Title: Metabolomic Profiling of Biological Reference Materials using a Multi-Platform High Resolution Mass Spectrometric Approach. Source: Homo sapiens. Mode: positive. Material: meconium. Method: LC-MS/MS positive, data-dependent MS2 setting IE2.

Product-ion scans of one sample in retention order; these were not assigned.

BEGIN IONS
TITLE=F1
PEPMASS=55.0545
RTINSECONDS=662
51.023 2
53.003 17
53.039 34
55.055 100
END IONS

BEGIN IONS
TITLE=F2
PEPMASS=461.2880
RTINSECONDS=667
69.070 12
81.070 44
83.049 14
85.065 12
95.085 17
97.065 14
109.065 17
109.101 12
111.080 48
121.101 13
126.022 14
127.075 33
133.101 14
145.086 38
145.101 15
147.117 13
149.132 15
157.101 14
173.096 20
175.112 14
251.179 13
257.189 25
269.189 60
285.185 19
287.200 94
295.205 16
297.185 26
315.195 54
318.229 12
336.239 31
389.248 17
395.258 16
407.257 34
413.267 14
425.268 55
443.278 100
END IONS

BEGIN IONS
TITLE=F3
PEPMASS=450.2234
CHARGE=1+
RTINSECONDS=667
88.041 6
97.066 3
122.028 14
138.022 11
173.096 3
195.083 3
229.158 3
251.178 3
253.158 9
265.158 3
267.174 4
269.189 24
275.201 9
283.169 3
293.187 12
293.211 15
309.185 4
311.200 100
313.215 11
329.210 20
343.172 9
361.182 3
363.198 3
396.221 7
414.232 6
432.222 9
433.203 38
450.225 32
END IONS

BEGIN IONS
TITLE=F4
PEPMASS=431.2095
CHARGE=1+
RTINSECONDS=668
69.070 22
81.070 34
85.065 19
93.070 32
95.085 36
97.065 21
99.080 25
105.070 20
107.085 31
109.065 21
109.101 33
119.086 25
121.101 28
123.080 22
125.096 20
127.112 18
131.086 19
133.101 27
135.117 33
137.096 19
145.101 32
147.117 29
149.096 25
159.116 23
161.132 21
199.148 21
253.195 24
255.210 38
269.189 27
287.200 39
289.216 20
297.220 32
317.247 22
395.298 34
413.303 43
431.203 100
END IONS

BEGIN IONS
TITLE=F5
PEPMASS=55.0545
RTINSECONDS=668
51.023 2
53.003 17
53.039 35
55.055 100
END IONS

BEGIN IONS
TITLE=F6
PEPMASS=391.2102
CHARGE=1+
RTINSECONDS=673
67.054 19
71.049 16
79.054 16
81.070 22
85.028 15
93.070 23
95.049 17
95.085 28
105.070 21
107.049 21
107.085 20
109.065 31
109.101 20
119.085 19
121.065 15
121.101 15
123.081 21
131.085 26
133.101 22
135.080 15
143.086 21
145.101 18
147.080 18
147.116 16
149.023 64
149.095 23
157.101 17
159.116 15
167.034 15
249.164 15
251.142 15
347.184 16
355.189 41
373.201 45
373.254 17
391.215 100
END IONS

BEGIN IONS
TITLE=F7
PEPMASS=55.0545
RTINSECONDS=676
51.023 2
53.002 15
53.039 37
55.054 100
END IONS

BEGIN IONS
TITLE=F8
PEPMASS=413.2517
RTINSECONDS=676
71.049 43
81.070 77
85.065 47
93.070 58
95.085 77
105.070 47
107.085 83
109.101 72
119.085 69
121.101 72
127.112 50
131.085 60
133.101 69
135.117 82
145.101 73
147.117 64
149.096 54
151.075 82
157.101 49
159.117 100
161.132 59
171.117 56
173.133 52
185.132 49
189.127 46
199.148 42
201.164 44
215.143 54
253.194 52
255.210 74
279.210 84
288.167 63
297.220 98
320.245 49
338.255 66
395.298 81
END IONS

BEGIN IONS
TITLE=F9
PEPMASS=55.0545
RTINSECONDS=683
51.023 1
53.003 17
53.039 33
55.055 100
END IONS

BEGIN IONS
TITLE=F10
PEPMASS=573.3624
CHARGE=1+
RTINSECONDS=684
71.049 46
81.070 50
95.049 55
95.085 69
99.080 50
107.086 54
109.065 72
109.101 77
119.085 52
121.101 69
122.027 43
125.096 74
126.022 65
127.076 44
127.112 58
133.101 59
135.117 56
141.091 43
143.107 76
145.101 59
147.117 43
149.096 76
155.107 75
159.116 44
161.132 44
163.112 42
181.123 87
204.087 43
209.153 42
253.194 49
279.195 85
483.313 100
501.322 65
519.327 71
537.342 44
555.290 42
END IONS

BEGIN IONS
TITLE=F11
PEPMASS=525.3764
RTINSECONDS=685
71.049 36
81.070 47
93.070 41
95.085 49
99.080 40
107.086 56
109.101 84
119.085 36
121.101 56
123.117 34
125.096 59
126.022 81
127.112 100
133.101 56
135.117 40
137.096 58
139.112 44
143.107 68
145.101 38
147.117 44
149.096 45
149.133 39
155.107 86
159.117 45
163.112 39
269.189 42
287.200 57
313.216 62
331.226 46
391.262 44
397.274 38
409.273 69
427.284 78
445.296 66
453.337 39
471.347 46
END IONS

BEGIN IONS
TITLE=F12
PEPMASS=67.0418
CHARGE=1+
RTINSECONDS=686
52.857 9
53.003 22
55.796 10
59.833 8
62.956 9
65.039 100
END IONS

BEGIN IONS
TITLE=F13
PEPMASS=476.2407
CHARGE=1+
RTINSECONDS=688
52.916 4
85.065 4
126.022 29
137.096 8
208.064 10
209.132 14
223.148 5
227.143 7
235.148 4
267.174 4
305.225 3
307.205 3
315.210 23
321.221 5
333.221 94
349.216 4
351.231 100
446.235 5
458.235 28
476.246 75
END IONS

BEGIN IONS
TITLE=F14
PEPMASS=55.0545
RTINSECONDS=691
51.023 1
53.003 19
53.039 37
55.055 100
END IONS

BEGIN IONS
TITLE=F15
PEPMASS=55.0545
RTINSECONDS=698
51.023 2
53.003 15
53.039 39
55.054 100
END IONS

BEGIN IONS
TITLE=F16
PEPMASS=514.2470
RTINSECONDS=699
126.022 100
208.063 5
307.241 7
317.226 7
335.236 29
353.247 29
371.257 18
460.251 18
478.262 44
496.272 33
END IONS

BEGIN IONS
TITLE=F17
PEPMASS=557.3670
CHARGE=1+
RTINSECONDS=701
71.049 50
81.070 52
93.070 40
95.049 58
95.086 68
99.080 43
107.085 59
109.101 74
119.085 54
121.101 61
123.080 43
125.096 80
127.112 100
133.101 54
135.081 39
135.117 55
137.096 52
139.112 51
143.107 77
145.101 43
149.096 43
149.133 57
155.106 90
161.132 41
163.112 38
181.122 40
191.142 43
211.169 43
215.143 43
221.153 37
269.188 57
449.304 45
467.314 77
485.325 99
503.339 71
521.341 39
END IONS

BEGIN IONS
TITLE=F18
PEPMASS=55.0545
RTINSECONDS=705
52.719 1
53.002 22
53.039 34
55.055 100
END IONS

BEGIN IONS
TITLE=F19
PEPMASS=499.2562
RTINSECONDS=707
126.022 100
127.025 7
159.117 6
160.120 5
161.132 5
162.135 3
208.063 5
320.245 13
337.252 5
338.255 35
355.262 6
356.266 45
463.270 43
481.280 60
END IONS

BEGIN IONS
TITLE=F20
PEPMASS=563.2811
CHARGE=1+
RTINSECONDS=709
81.070 3
83.049 3
84.044 3
85.065 7
95.086 4
109.101 3
119.086 3
121.101 4
122.027 9
126.022 30
133.101 4
137.096 3
145.101 4
147.117 4
149.133 3
159.117 8
187.112 5
199.072 3
199.149 3
201.128 3
203.082 5
211.148 8
213.128 4
215.049 4
233.059 26
237.163 7
251.179 11
253.158 4
253.196 4
277.195 12
295.205 100
313.215 41
340.273 7
465.286 20
527.261 6
545.273 6
END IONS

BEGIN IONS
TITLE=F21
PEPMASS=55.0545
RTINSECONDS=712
52.472 1
53.002 15
53.014 2
53.039 35
55.055 100
END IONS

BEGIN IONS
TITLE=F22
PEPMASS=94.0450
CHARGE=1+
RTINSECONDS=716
53.039 9
54.042 3
62.024 4
66.047 4
71.029 100
80.034 39
92.052 6
92.058 8
92.079 4
94.041 8
END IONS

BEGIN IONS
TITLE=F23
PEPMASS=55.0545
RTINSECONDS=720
51.023 2
53.003 17
53.039 37
55.054 100
END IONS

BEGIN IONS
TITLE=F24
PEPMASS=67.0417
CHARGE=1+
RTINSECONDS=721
53.002 40
53.998 12
65.039 100
END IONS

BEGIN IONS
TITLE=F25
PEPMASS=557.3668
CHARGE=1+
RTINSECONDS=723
81.070 61
85.065 44
95.049 54
95.085 73
97.065 46
107.085 68
109.065 43
109.101 92
119.085 63
121.101 79
123.080 53
123.117 43
125.096 62
127.111 66
133.101 68
135.117 70
139.111 44
141.091 47
143.106 87
145.101 61
147.117 52
149.096 61
151.112 43
155.106 76
165.091 66
165.127 44
173.132 53
175.148 40
181.122 44
191.143 40
201.163 46
381.136 73
467.314 56
477.354 70
485.324 100
503.333 69
END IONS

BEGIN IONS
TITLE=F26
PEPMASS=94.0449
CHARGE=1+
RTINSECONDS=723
53.039 8
71.029 100
80.034 43
92.052 5
92.057 9
94.041 4
END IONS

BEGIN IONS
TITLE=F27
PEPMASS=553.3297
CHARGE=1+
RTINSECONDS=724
81.070 39
83.049 31
93.070 31
95.085 72
107.085 61
109.101 77
119.086 42
121.101 52
123.080 41
123.116 31
125.096 54
127.112 31
133.101 48
135.117 49
145.101 35
147.117 44
159.116 37
161.132 47
165.091 37
175.148 31
189.163 45
191.179 32
201.164 34
203.179 34
245.046 32
285.078 43
419.333 31
428.249 33
437.345 63
455.300 43
455.354 37
473.357 45
499.309 41
517.321 40
535.335 90
553.335 100
END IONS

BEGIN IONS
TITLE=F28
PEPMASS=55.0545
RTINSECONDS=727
53.003 15
53.039 35
55.055 100
END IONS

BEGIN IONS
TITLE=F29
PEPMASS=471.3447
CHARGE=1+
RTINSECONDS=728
71.049 39
81.070 63
93.070 54
95.085 78
107.085 54
109.101 93
119.085 54
121.101 83
123.080 49
123.117 46
125.096 59
127.111 78
133.101 77
135.117 56
137.096 51
145.101 53
147.117 51
149.096 42
155.106 56
159.117 65
161.132 39
163.111 48
165.091 47
173.132 56
175.147 45
185.132 45
199.148 47
203.143 42
205.122 78
221.153 45
280.213 43
373.218 81
435.331 48
453.247 45
453.341 100
471.343 99
END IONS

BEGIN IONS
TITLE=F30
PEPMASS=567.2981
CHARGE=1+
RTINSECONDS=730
81.070 20
83.049 21
95.085 24
105.070 14
107.085 26
109.065 21
109.101 32
119.086 25
121.101 26
123.081 25
123.117 16
125.096 25
133.101 22
135.080 14
135.116 20
137.096 22
145.101 21
147.117 18
149.096 25
153.091 14
155.107 14
159.116 22
163.112 22
165.091 20
187.148 14
205.121 28
245.047 20
285.078 40
433.310 17
451.318 23
469.290 33
469.336 21
487.351 43
531.281 23
549.310 25
567.305 100
END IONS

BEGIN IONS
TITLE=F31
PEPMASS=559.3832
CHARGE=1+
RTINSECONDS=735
81.070 67
85.065 29
95.049 32
95.085 78
99.080 37
107.086 46
109.101 76
119.086 39
121.101 50
123.117 44
125.096 62
126.022 41
127.112 85
133.101 43
135.117 34
137.096 37
138.022 67
143.107 47
147.117 30
155.106 74
159.117 38
161.133 39
165.091 43
253.195 33
257.227 75
400.278 58
418.287 48
443.314 100
451.321 40
461.325 43
462.270 39
469.333 72
479.336 50
487.339 46
523.309 32
541.330 51
END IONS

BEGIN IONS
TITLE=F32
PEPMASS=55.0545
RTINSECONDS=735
51.023 2
53.003 17
53.039 35
55.055 100
END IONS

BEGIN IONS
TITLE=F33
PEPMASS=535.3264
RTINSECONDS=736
81.070 46
83.049 46
93.070 38
95.085 71
107.085 72
109.065 37
109.101 77
119.086 59
121.101 80
123.080 65
123.117 36
125.096 50
127.112 48
133.101 53
135.080 44
135.117 60
137.096 65
145.101 43
147.117 51
149.096 54
149.132 39
159.116 48
161.096 41
163.111 43
165.091 56
173.132 42
179.106 37
187.147 39
209.134 37
245.048 58
285.079 60
437.341 49
476.248 41
481.294 45
499.305 100
517.325 77
END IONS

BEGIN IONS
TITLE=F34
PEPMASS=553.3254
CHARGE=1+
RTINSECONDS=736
81.070 28
83.049 71
93.070 28
95.049 28
95.085 41
97.065 22
107.085 33
109.101 56
113.059 23
119.085 27
121.101 37
123.080 62
123.117 29
125.096 26
127.111 23
133.101 30
135.117 42
137.096 26
145.101 23
147.117 37
149.096 20
149.132 22
159.117 23
161.132 26
165.091 33
175.147 24
187.148 28
191.179 26
203.179 22
205.122 39
245.047 34
285.078 50
437.346 40
455.305 29
535.309 65
553.323 100
END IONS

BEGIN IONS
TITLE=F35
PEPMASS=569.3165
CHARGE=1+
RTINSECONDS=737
81.070 40
83.049 38
93.070 27
95.085 40
99.080 67
107.085 38
109.101 58
119.085 31
121.101 44
123.081 61
123.117 35
125.096 58
133.101 40
135.117 40
137.096 65
147.117 33
153.091 28
159.117 32
161.132 30
163.111 33
165.091 32
181.086 31
187.147 41
205.122 51
245.049 34
285.080 75
435.330 47
453.335 46
471.345 61
489.355 56
503.281 47
515.298 31
521.292 28
533.295 58
551.308 73
569.311 100
END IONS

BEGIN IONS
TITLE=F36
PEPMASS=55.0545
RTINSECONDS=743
51.023 1
52.874 1
53.003 18
53.039 35
55.055 100
END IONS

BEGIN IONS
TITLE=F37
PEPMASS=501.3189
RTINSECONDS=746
81.070 50
83.049 35
84.081 41
93.070 45
95.049 37
95.085 67
97.065 30
105.070 32
107.085 71
109.064 32
109.101 75
119.085 44
121.101 69
123.080 49
125.096 44
127.111 53
133.101 59
135.080 35
135.117 34
137.096 57
145.101 45
147.117 52
149.096 60
153.091 32
157.101 33
159.116 32
161.096 33
163.111 40
165.091 38
173.132 32
189.127 33
205.122 30
447.292 33
455.317 30
465.292 83
483.316 100
END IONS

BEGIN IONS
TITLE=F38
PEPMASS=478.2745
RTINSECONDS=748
331.205 8
349.215 9
380.330 100
398.341 30
424.247 4
END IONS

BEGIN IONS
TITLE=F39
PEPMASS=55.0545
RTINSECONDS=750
51.023 1
53.003 15
53.039 38
55.054 100
END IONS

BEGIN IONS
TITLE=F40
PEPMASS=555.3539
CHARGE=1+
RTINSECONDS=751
69.070 35
81.070 51
85.065 37
95.085 67
99.080 33
107.085 60
109.101 93
119.085 33
121.101 62
123.080 41
123.117 55
125.096 56
127.112 45
133.101 36
135.117 49
139.112 41
141.091 47
145.101 35
147.117 38
149.132 51
155.106 33
163.112 31
165.091 69
167.143 37
173.132 32
175.148 38
181.085 49
185.153 58
203.179 33
205.123 35
245.047 100
261.042 35
285.078 40
457.326 45
501.323 42
537.283 36
END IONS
